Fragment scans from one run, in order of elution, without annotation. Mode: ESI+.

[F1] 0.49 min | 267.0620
x = [152.031,120.050,135.002,267.062,153.034,153.016,203.059,130.973,176.032,107.017,148.985,110.038,179.058,136.045,110.003,103.021,122.041,84.044,166.998,166.061,176.985,100.041];
intensity = [1.000,0.291,0.262,0.150,0.122,0.119,0.102,0.101,0.080,0.078,0.054,0.053,0.051,0.047,0.041,0.037,0.035,0.034,0.034,0.034,0.030,0.025];

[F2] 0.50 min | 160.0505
x = [130.036,160.050,143.045,115.023,132.052,117.026,131.042,142.038,158.035,103.021,116.029,144.049,118.033,133.055,105.037,128.020,133.022,129.027,91.019];
intensity = [1.000,0.373,0.324,0.261,0.252,0.210,0.111,0.071,0.042,0.034,0.032,0.031,0.026,0.025,0.022,0.016,0.012,0.011,0.010];

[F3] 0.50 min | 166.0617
x = [120.050,103.021,91.019,93.035,121.054,104.025,79.017,77.001,95.015,119.042,102.013,118.034,105.012,107.017];
intensity = [1.000,0.986,0.108,0.086,0.066,0.066,0.055,0.054,0.029,0.026,0.026,0.025,0.022,0.020];

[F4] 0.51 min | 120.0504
x = [103.021,91.019,77.001,95.015,120.051,104.024,105.013,118.035,80.997,105.040,96.022,102.011];
intensity = [1.000,0.838,0.438,0.223,0.193,0.164,0.112,0.110,0.105,0.071,0.052,0.051];

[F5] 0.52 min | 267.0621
x = [152.030,120.050,135.002,203.058,153.015,176.032,267.063,130.972,153.030,107.017,110.039,148.985,110.003,211.124,136.047,166.061,166.997,183.126,119.018,84.044,103.021,98.026];
intensity = [1.000,0.279,0.245,0.140,0.138,0.116,0.110,0.101,0.097,0.086,0.073,0.065,0.049,0.046,0.045,0.039,0.033,0.032,0.026,0.025,0.024,0.023];

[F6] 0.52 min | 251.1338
x = [110.039,195.091,178.111,167.093,251.133,125.041,137.018,93.010,166.037,82.016,223.137,86.061,120.050,83.024,98.026,95.026,194.106,70.027,136.047,234.106,84.045,107.017];
intensity = [1.000,0.520,0.206,0.170,0.117,0.102,0.082,0.070,0.069,0.062,0.058,0.054,0.053,0.047,0.046,0.038,0.038,0.036,0.033,0.029,0.027,0.027];

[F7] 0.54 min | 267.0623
x = [152.031,135.002,120.050,203.058,267.061,153.016,153.031,176.032,130.972,110.039,107.017,136.046,148.985,110.002,166.997,211.125,176.983,166.061,183.127,84.044,100.043,91.021];
intensity = [1.000,0.209,0.135,0.132,0.120,0.119,0.112,0.104,0.076,0.074,0.072,0.056,0.041,0.039,0.038,0.033,0.027,0.024,0.021,0.019,0.017,0.017];

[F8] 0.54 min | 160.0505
x = [130.036,160.050,143.046,132.051,115.023,117.026,131.041,142.037,158.034,118.033,133.055,144.048,116.027,92.986,103.021,105.037,91.020,133.025,129.028];
intensity = [1.000,0.326,0.277,0.251,0.227,0.169,0.126,0.068,0.028,0.028,0.024,0.023,0.022,0.020,0.017,0.017,0.013,0.012,0.011];

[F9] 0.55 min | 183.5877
x = [110.039,93.010,83.024,86.061,156.051,111.043,70.026,181.074,125.041,116.039,82.016,182.077,95.026,162.078,178.111];
intensity = [1.000,0.112,0.110,0.079,0.056,0.049,0.044,0.028,0.025,0.024,0.016,0.016,0.011,0.011,0.010];

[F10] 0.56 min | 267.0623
x = [152.031,135.002,153.015,153.031,130.973,267.061,107.017,120.051,203.058,176.032,110.039,110.003,148.986,183.126,211.123,136.047,176.984,84.044,166.998,136.005,98.027,86.061];
intensity = [1.000,0.239,0.112,0.088,0.083,0.082,0.074,0.067,0.066,0.065,0.058,0.058,0.047,0.040,0.038,0.026,0.021,0.019,0.016,0.015,0.015,0.015];

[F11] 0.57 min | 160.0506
x = [130.036,160.051,143.046,132.052,115.023,117.027,131.041,142.038,158.035,133.055,116.025,144.049,103.021,118.033,105.038,140.024,92.986,141.030,133.024];
intensity = [1.000,0.344,0.325,0.244,0.213,0.192,0.111,0.065,0.034,0.030,0.027,0.024,0.024,0.022,0.021,0.018,0.013,0.011,0.011];

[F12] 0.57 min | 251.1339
x = [110.039,178.111,195.091,251.133,137.018,223.136,166.037,82.016,86.061,95.027,83.024,234.106,93.010,167.093,111.042,130.972,70.026,125.041,81.008,190.112,84.045,148.985];
intensity = [1.000,0.256,0.153,0.141,0.138,0.078,0.073,0.061,0.054,0.051,0.049,0.043,0.041,0.039,0.037,0.035,0.033,0.030,0.029,0.029,0.027,0.027];

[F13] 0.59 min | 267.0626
x = [152.031,135.002,153.015,153.032,211.124,183.127,148.986,110.040,130.973,110.004,107.017,176.034,203.057,105.037,98.026,70.026,267.062,136.048,166.998,166.098,84.044,138.100];
intensity = [1.000,0.237,0.119,0.098,0.064,0.063,0.055,0.054,0.049,0.048,0.038,0.033,0.028,0.028,0.025,0.024,0.024,0.024,0.023,0.018,0.016,0.015];

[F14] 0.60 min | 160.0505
x = [130.036,160.051,143.046,132.052,115.023,117.026,131.041,142.038,158.035,144.048,103.021,116.025,105.037,118.033,92.986,133.023,140.022,111.995];
intensity = [1.000,0.316,0.296,0.232,0.231,0.186,0.088,0.058,0.035,0.027,0.025,0.024,0.021,0.021,0.020,0.018,0.013,0.011];

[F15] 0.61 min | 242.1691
x = [141.075,225.141,113.076,197.143,152.117,84.045,112.044,86.061,181.074,113.003,170.080,85.003,114.011,169.073,125.042,242.169,226.144,105.038,96.047,180.116,129.074,142.078];
intensity = [1.000,0.790,0.672,0.619,0.553,0.448,0.302,0.282,0.229,0.227,0.163,0.156,0.124,0.118,0.092,0.089,0.088,0.079,0.076,0.076,0.061,0.045];

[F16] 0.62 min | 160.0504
x = [130.036,143.045,160.051,132.052,115.023,117.026,131.041,158.034,118.033,142.037,116.025,103.021,144.047,133.056,105.038,98.942,92.985,133.023,83.979,148.987,140.021,82.943];
intensity = [1.000,0.386,0.335,0.241,0.230,0.202,0.081,0.041,0.039,0.038,0.030,0.030,0.029,0.026,0.025,0.024,0.023,0.015,0.015,0.013,0.013,0.011];

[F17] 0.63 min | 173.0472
x = [130.036,145.049,173.047,128.020,146.033,103.021,133.023,146.051,129.025,131.040,161.021,155.035,102.014,77.002,104.017,118.035,156.041,95.016,91.021];
intensity = [1.000,0.683,0.639,0.253,0.122,0.118,0.074,0.053,0.049,0.039,0.028,0.023,0.020,0.018,0.017,0.015,0.014,0.014,0.012];

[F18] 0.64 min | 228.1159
x = [141.075,113.076,85.004,169.073,211.087,86.061,96.047,113.003,181.074,84.045,124.046,142.077,125.041,70.026,73.001,110.039,114.080,69.031,148.985,155.093,130.971,97.050];
intensity = [1.000,0.635,0.259,0.154,0.151,0.110,0.100,0.087,0.050,0.045,0.043,0.040,0.031,0.025,0.024,0.021,0.021,0.021,0.014,0.014,0.012,0.011];

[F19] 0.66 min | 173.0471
x = [130.036,173.047,145.049,128.020,146.033,103.021,129.026,133.023,131.038,161.022,118.034,102.014,155.034,156.020,156.041,77.001,104.017,147.038];
intensity = [1.000,0.583,0.567,0.203,0.130,0.130,0.071,0.068,0.054,0.044,0.029,0.027,0.024,0.020,0.017,0.013,0.013,0.011];

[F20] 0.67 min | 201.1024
x = [86.061,105.037,128.078,98.941,153.076,126.064,85.004,114.060,141.076,72.005,130.037,173.104,114.010,201.099,84.046,69.030,110.042,116.955,106.041,155.090,158.068,99.021];
intensity = [1.000,0.368,0.295,0.265,0.259,0.203,0.189,0.148,0.131,0.127,0.120,0.111,0.096,0.082,0.080,0.080,0.079,0.077,0.073,0.073,0.065,0.061];

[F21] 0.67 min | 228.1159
x = [141.075,113.076,85.004,169.072,211.088,96.047,113.003,86.061,142.078,84.043,70.026,114.079,124.047,181.075,125.041,73.002,69.031,98.014,110.037,98.061,122.994,170.076];
intensity = [1.000,0.666,0.259,0.154,0.123,0.114,0.101,0.092,0.041,0.039,0.033,0.032,0.029,0.027,0.023,0.023,0.021,0.013,0.013,0.011,0.011,0.011];

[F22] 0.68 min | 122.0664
x = [105.037,103.021,79.017,77.001,105.013,106.040,95.015,104.025,80.020,80.996,78.005,102.013];
intensity = [1.000,0.724,0.378,0.373,0.153,0.143,0.135,0.115,0.054,0.032,0.029,0.025];

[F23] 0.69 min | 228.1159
x = [141.075,113.076,85.004,169.073,86.060,96.047,211.088,113.004,142.079,70.026,84.045,124.046,69.031,114.078,98.014,110.040,98.063,73.001,181.075,148.985,120.052,122.992];
intensity = [1.000,0.692,0.303,0.150,0.140,0.126,0.121,0.088,0.051,0.050,0.045,0.033,0.027,0.021,0.018,0.016,0.016,0.015,0.015,0.014,0.013,0.011];

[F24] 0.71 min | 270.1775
x = [211.124,183.127,98.026,270.176,166.098,138.100,141.075,212.129,105.037,113.076,130.973,184.129,253.149,86.061,110.031,148.986,84.044,182.141,70.026,210.140,165.114,112.055];
intensity = [1.000,0.832,0.269,0.209,0.125,0.120,0.112,0.098,0.098,0.072,0.064,0.053,0.052,0.047,0.038,0.036,0.031,0.028,0.027,0.025,0.022,0.021];

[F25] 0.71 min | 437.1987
x = [203.082,136.048,156.051,110.039,207.092,204.086,70.026,137.051,156.112,211.086,86.061,235.098,208.097,435.230,157.053,230.094,185.069,251.134,116.041,233.114,111.041,234.106];
intensity = [1.000,0.757,0.483,0.302,0.219,0.156,0.150,0.090,0.071,0.070,0.068,0.054,0.049,0.042,0.035,0.030,0.030,0.029,0.028,0.027,0.027,0.027];

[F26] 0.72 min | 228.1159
x = [141.075,113.076,85.004,211.087,86.061,96.047,169.073,113.003,124.046,142.078,84.044,70.026,69.031,114.079,98.063,73.001,110.040,148.985,98.014,130.974];
intensity = [1.000,0.639,0.268,0.136,0.127,0.119,0.115,0.097,0.044,0.039,0.036,0.036,0.028,0.027,0.017,0.014,0.013,0.012,0.011,0.011];

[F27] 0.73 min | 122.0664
x = [105.037,103.021,79.017,77.001,105.012,106.041,95.015,104.025,80.022,80.996,78.005,102.013,106.014,96.018];
intensity = [1.000,0.878,0.505,0.339,0.153,0.143,0.125,0.103,0.048,0.045,0.033,0.033,0.021,0.011];

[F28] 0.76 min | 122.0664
x = [105.037,103.021,79.017,77.001,105.013,95.015,106.041,104.025,78.004,80.997,102.015,106.016,80.019];
intensity = [1.000,0.784,0.517,0.338,0.166,0.129,0.124,0.093,0.037,0.037,0.017,0.016,0.016];

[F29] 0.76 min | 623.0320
x = [540.004,623.032,477.985,558.015,475.990,393.963,455.982,415.965,413.969,331.942,541.008,351.951,289.930,457.978,353.946,287.934,125.962,478.984,395.959,373.957];
intensity = [1.000,0.970,0.415,0.327,0.240,0.227,0.197,0.149,0.141,0.121,0.110,0.076,0.072,0.069,0.049,0.049,0.047,0.044,0.044,0.042];

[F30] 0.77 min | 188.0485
x = [118.035,143.045,115.023,142.037,146.033,91.019,144.053,117.028,116.029,170.036,119.037,128.020,86.061,147.036,155.035,103.020,140.022,171.039,130.036,144.018,145.056,127.025];
intensity = [1.000,0.761,0.447,0.270,0.262,0.253,0.230,0.208,0.092,0.085,0.063,0.061,0.032,0.027,0.026,0.024,0.022,0.019,0.019,0.019,0.018,0.017];

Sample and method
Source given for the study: Skin microbe isolates
Instrument: impact HD
Extract: SPE HLB, 100% MeOH elution
Medium: TSB
Material: culture extract of skin isolate
Setting: human skin isolate
Project: Human Skin Microbiome Isolates
Keywords: Microorganisms, Human skin, Skin isolates, Skin microbiome
Accession: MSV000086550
